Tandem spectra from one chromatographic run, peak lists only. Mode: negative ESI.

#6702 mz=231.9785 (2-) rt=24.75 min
59.0133	100
187.9887	9

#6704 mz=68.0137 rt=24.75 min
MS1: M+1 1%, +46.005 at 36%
50.0029	57
65.9981	2
68.0137	100

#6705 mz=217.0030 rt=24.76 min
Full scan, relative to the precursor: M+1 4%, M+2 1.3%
59.0133	100
174.9926	50
217.0031	9

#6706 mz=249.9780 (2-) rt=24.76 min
59.0132	19
130.9438	100
145.9672	62
147.9465	26
165.9571	86
189.9571	25
207.9678	23

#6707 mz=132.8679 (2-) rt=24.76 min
59.0132	3
71.0135	15
72.9927	4
75.0084	3
88.9541	1
89.0242	3
115.0037	41
132.8679	100

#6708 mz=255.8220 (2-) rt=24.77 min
78.9588	3
217.8502	2
219.8456	100

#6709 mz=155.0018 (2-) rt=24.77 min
56.2467	64
62.5153	56
65.6382	62
72.9929	97
78.9587	98
110.6780	63
124.8139	71
139.8919	96
146.5686	100
172.9577	79
174.0688	75

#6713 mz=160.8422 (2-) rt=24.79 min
160.8423	100
160.8928	1
160.9143	1

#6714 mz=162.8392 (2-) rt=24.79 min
119.0503	1
162.8393	100

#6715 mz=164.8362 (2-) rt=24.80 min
93.0345	1
118.8993	1
122.8942	1
164.8362	100

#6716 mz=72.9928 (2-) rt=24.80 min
51.2407	1
53.9973	1
64.8767	1
69.8271	1
72.9927	100
85.1056	1
89.3151	1

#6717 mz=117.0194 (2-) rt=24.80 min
59.0133	7
71.0498	5
73.0291	100
99.0088	9
117.0194	27

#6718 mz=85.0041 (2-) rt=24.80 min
51.2452	1
51.2689	1
52.8450	1
53.6729	1
57.9929	8
67.4992	1
72.1925	1
75.1779	1
75.1801	1
77.9156	1
80.3485	1
85.0042	100
95.0096	1
103.8713	1

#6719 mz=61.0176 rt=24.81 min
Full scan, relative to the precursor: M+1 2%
60.9881	7
60.9926	3
61.0176	100

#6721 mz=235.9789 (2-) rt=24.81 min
59.0133	100
60.0167	27
131.9729	2

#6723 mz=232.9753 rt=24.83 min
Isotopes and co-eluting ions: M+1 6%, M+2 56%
59.0133	100
188.9857	7

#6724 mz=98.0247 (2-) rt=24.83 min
61.1112	1
63.7414	1
65.4648	1
65.5010	1
74.2880	1
75.5836	1
98.0247	100
102.1675	1
108.8797	1

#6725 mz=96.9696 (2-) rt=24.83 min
78.9588	100
96.9696	22

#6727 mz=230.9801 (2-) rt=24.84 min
59.0133	100
186.9904	7

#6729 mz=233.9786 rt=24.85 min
59.0133	100
60.0166	34
189.9890	6

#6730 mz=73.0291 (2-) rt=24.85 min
51.2771	1
52.8892	1
59.1097	1
59.5839	1
63.1464	1
66.0532	1
68.1660	1
73.0291	100
76.6525	1
81.3587	1
84.9074	1

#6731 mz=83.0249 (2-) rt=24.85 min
63.3054	4
65.0140	7
65.2069	4
66.0268	4
66.5048	4
68.0011	6
74.8804	4
76.3143	4
81.0342	4
83.0248	100
86.2962	4
96.1654	4
96.4252	4

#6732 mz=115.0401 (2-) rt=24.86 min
50.8024	2
59.0133	14
61.7877	2
65.3974	2
67.8735	3
71.0134	13
71.0498	100
73.0403	12
76.1775	2
97.0294	14
100.7558	2
115.0400	60

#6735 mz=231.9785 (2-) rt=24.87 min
59.0133	100
187.9888	8

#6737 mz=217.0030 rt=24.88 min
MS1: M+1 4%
59.0133	100
174.9926	45
217.0029	9

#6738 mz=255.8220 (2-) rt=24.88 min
219.8456	100

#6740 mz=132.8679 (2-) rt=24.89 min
59.0132	3
71.0134	13
72.9926	4
75.0083	3
76.9696	1
88.9541	1
89.0242	4
115.0037	31
132.8679	100

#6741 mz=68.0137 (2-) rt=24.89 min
50.0030	56
65.9981	3
68.0137	100

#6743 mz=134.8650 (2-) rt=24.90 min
57.6271	1
64.1397	1
71.7401	1
75.0083	1
76.9696	1
82.4493	1
91.0552	1
96.3611	1
97.2486	1
119.4477	1
134.8655	100

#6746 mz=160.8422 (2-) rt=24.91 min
160.8423	100
160.8928	2
160.9143	1

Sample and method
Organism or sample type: Mus musculus
Mass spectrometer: Thermo Exactive Plus Orbitrap
Preparation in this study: BMDMs stimulated 9 h, harvested in cold saline; three-phase chloroform/methanol/water extraction, aqueous phase dried; HILIC amide column, Q Exactive Orbitrap, positive and negative mode, data-dependent MS2.
Sample: method: HILIC, negative mode; time: 9 h; material: bone marrow-derived macrophages; treatment: cystine starvation plus LPS; genotype: wild type
Project: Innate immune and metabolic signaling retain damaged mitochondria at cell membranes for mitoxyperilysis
